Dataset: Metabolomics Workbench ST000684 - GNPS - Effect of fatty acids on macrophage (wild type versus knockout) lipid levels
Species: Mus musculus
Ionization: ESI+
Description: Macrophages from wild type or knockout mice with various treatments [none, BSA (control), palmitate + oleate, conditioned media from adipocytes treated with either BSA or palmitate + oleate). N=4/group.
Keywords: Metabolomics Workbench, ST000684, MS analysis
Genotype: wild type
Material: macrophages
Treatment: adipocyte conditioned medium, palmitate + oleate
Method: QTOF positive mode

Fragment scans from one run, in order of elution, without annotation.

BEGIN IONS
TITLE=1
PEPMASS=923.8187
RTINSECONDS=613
575.500 17
576.505 25
577.519 63
578.523 100
602.523 31
603.532 18
604.537 35
623.503 28
624.506 62
626.521 18
649.517 20
650.522 51
652.538 22
906.762 73
END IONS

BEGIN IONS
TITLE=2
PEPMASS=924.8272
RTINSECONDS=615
293.227 4
311.238 7
312.241 8
577.519 39
578.523 100
579.526 91
623.502 8
624.507 26
625.513 33
649.520 6
650.523 26
651.527 35
653.549 5
907.768 37
END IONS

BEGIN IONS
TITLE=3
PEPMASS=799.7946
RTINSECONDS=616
523.472 15
524.477 60
525.479 100
526.482 80
551.504 6
552.508 29
553.511 58
554.514 53
726.708 4
END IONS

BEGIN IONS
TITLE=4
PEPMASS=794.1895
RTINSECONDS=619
184.073 13
495.434 8
521.456 71
523.471 100
538.501 8
549.454 6
549.476 30
549.509 27
551.497 15
577.518 13
653.510 7
653.553 43
759.772 7
777.761 8
END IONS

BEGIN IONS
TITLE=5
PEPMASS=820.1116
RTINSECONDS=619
184.073 6
521.447 6
521.459 8
547.448 9
547.484 39
549.488 100
551.507 33
575.519 10
577.507 5
785.727 7
802.825 6
802.861 6
803.657 6
803.723 7
END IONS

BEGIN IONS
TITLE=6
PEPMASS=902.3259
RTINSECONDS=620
553.510 40
554.514 35
578.520 28
579.522 73
580.526 65
581.535 21
597.863 45
626.519 29
627.526 62
628.527 100
629.532 55
884.769 19
885.776 58
902.321 58
END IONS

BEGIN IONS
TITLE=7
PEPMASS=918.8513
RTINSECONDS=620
88.114 52
613.891 15
614.894 20
918.847 100
END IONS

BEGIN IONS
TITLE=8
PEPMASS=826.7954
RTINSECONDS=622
525.477 8
526.479 9
527.482 5
549.488 7
550.489 23
551.495 66
552.496 100
553.503 91
554.511 50
555.517 30
580.525 8
581.530 6
687.678 5
753.729 24
END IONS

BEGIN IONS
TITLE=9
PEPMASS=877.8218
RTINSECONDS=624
59.063 8
553.507 8
575.502 14
576.507 55
577.511 100
578.516 90
579.524 35
580.529 24
602.523 21
603.527 48
604.532 56
605.542 42
606.544 37
860.771 26
END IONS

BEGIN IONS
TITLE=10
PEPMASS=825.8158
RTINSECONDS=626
551.504 60
552.507 100
752.729 7
END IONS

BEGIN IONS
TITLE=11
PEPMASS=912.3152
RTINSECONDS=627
565.519 34
591.534 60
607.853 23
608.861 28
609.866 27
610.873 20
611.503 13
611.877 15
612.882 10
613.518 12
625.519 34
639.534 33
895.776 36
912.315 100
END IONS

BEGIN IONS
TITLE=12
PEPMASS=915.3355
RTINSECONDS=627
609.867 7
610.873 57
611.880 62
612.885 43
613.891 18
614.892 3
915.332 100
END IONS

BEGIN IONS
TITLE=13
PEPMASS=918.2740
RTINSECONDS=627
612.885 27
613.890 100
614.897 28
END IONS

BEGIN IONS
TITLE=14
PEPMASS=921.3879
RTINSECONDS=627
88.113 3
102.128 22
613.894 19
614.895 60
615.898 100
616.901 90
617.907 4
633.855 3
END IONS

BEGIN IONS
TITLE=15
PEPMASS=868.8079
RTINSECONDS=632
59.063 2
551.503 22
552.506 46
553.509 2
611.507 2
625.522 4
808.753 4
868.809 100
END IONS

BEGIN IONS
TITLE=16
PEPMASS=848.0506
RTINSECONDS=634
548.511 4
549.484 71
551.498 13
575.499 78
577.519 100
760.601 9
END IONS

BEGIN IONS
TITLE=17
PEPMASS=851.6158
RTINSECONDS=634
239.236 5
265.252 3
549.487 4
550.491 8
551.501 67
552.504 76
577.516 82
578.520 100
579.530 5
580.101 5
580.530 7
834.764 10
849.070 5
END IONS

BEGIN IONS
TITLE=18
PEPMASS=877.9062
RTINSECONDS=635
265.252 6
575.504 5
576.507 11
577.517 78
578.521 100
579.526 14
580.100 3
580.527 4
603.533 53
604.537 80
605.549 9
606.549 9
860.779 20
875.001 5
END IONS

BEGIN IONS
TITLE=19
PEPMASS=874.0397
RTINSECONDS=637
313.271 4
551.500 39
552.501 35
575.503 100
577.519 27
599.516 7
600.513 23
601.512 39
603.532 48
813.741 14
856.738 7
856.767 5
856.819 7
857.762 12
END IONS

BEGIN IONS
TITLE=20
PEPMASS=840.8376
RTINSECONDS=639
537.490 5
538.492 15
539.496 14
551.505 19
552.509 58
553.511 62
565.520 30
566.523 91
567.526 100
579.536 3
580.539 12
581.542 15
END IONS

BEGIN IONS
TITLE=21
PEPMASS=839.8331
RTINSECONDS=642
537.487 8
538.490 15
551.503 31
552.507 57
565.519 53
566.522 100
579.534 5
580.538 14
766.737 3
END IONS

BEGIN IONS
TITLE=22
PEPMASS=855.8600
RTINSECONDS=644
551.504 11
552.506 44
553.509 70
554.513 54
579.535 14
580.537 60
581.540 100
582.543 89
782.767 3
END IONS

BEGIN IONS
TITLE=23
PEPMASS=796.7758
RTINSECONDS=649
523.501 100
537.521 41
551.504 28
779.751 10
END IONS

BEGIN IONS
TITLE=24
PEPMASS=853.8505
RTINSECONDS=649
551.502 50
552.506 77
579.533 66
580.537 100
780.759 10
851.099 3
END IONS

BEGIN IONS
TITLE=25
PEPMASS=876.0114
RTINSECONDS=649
575.531 19
576.538 33
577.519 100
589.555 4
590.553 7
602.555 4
603.533 52
604.536 8
853.851 5
858.791 8
END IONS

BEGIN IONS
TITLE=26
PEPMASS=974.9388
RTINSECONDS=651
88.112 100
577.535 4
579.529 13
580.535 11
603.534 11
603.553 7
703.584 6
872.790 12
873.781 72
889.737 5
892.770 11
915.754 6
916.764 7
939.938 8
END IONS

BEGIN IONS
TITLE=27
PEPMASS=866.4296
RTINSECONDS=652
253.252 6
551.504 4
565.518 6
577.689 5
579.531 100
580.549 11
580.923 10
581.122 5
581.291 14
581.473 8
581.676 6
593.549 12
864.047 5
END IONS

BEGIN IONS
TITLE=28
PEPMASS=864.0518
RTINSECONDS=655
563.540 66
564.544 100
565.548 9
577.521 11
578.524 22
589.556 44
590.559 85
591.563 7
603.536 6
604.540 14
846.802 24
END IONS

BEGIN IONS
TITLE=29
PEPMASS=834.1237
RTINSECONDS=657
240.270 6
535.476 4
535.506 4
549.493 8
551.500 15
551.546 5
561.522 4
563.505 4
563.540 12
577.519 100
578.554 5
816.874 4
817.777 7
END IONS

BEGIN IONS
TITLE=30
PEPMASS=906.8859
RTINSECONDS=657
523.472 5
551.503 54
577.518 37
579.534 35
605.549 92
606.557 6
607.564 63
608.570 3
633.580 100
634.589 6
661.615 5
889.824 6
END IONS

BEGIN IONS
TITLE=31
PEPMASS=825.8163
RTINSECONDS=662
538.524 1
551.505 13
552.508 25
566.549 1
752.726 7
808.782 1
823.161 1
825.808 100
END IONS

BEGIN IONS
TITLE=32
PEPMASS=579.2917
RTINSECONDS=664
301.142 100
579.294 16
END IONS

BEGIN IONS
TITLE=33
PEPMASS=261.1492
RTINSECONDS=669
59.062 9
98.973 100
99.979 51
139.994 27
140.007 45
141.007 55
141.041 21
142.035 28
158.996 22
159.034 58
201.000 41
202.106 33
242.973 81
244.191 36
END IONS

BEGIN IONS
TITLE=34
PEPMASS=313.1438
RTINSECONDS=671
91.055 66
105.029 7
121.029 4
149.022 100
205.085 29
212.124 7
239.072 4
269.029 5
313.142 42
END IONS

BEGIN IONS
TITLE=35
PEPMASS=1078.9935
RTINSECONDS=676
523.465 1
549.486 8
551.504 17
805.732 15
939.817 1
993.860 3
1001.785 2
1001.819 1
1018.772 2
1018.866 3
1031.840 3
1060.984 2
1061.973 3
1078.985 100
END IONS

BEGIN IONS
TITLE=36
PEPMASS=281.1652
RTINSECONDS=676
121.028 3
123.034 4
149.022 53
150.026 76
151.028 100
205.086 4
206.089 8
207.091 16
281.166 22
END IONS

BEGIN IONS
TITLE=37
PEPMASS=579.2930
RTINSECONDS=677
301.141 100
579.291 16
END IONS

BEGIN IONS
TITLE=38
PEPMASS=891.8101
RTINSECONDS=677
59.063 8
296.332 7
551.506 26
552.500 28
577.523 57
578.523 100
592.529 7
592.576 7
605.549 33
606.554 84
608.582 11
618.591 9
633.577 37
634.583 51
END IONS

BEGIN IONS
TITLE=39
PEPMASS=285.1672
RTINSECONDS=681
88.113 6
142.090 6
150.027 3
155.030 15
165.004 7
181.022 6
201.128 6
224.971 3
224.989 6
226.993 24
229.107 14
250.198 3
267.204 3
285.169 100
END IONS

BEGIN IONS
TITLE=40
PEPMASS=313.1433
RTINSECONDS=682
91.054 65
105.030 6
149.023 100
187.032 5
192.981 4
205.084 24
239.069 6
263.226 4
269.025 3
269.041 9
278.220 5
295.269 5
313.142 41
END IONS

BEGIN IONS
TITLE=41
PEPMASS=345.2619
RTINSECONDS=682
98.985 10
104.993 4
155.029 12
181.017 13
216.024 6
226.997 7
229.110 9
240.910 8
262.978 17
285.164 100
327.239 7
328.080 33
328.211 6
345.265 7
END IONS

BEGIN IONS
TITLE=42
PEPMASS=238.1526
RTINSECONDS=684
84.084 16
88.113 36
102.130 6
154.064 9
154.099 12
155.115 8
179.150 15
179.971 6
196.094 6
196.107 13
196.148 19
220.113 9
221.150 35
238.152 100
END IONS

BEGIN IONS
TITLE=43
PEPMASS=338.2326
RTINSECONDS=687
59.062 100
60.065 14
60.083 24
69.074 3
88.110 6
149.024 8
195.077 4
205.087 7
255.135 10
279.166 5
280.086 4
303.302 4
321.271 3
321.317 7
END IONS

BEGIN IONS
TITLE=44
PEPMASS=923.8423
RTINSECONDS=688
650.615 1
850.824 1
923.847 100
END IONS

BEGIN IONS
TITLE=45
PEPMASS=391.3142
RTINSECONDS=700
71.087 3
149.023 100
167.034 13
279.159 8
END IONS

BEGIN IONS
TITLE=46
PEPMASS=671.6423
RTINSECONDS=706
123.116 2
301.142 1
393.297 7
551.504 22
559.069 1
573.485 29
574.491 1
635.100 3
635.598 2
671.645 100
END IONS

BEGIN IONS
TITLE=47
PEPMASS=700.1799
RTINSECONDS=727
120.966 1
123.117 2
264.262 1
520.514 1
580.540 15
601.510 1
602.519 22
639.828 1
663.638 2
664.138 2
682.560 2
683.580 1
700.178 100
END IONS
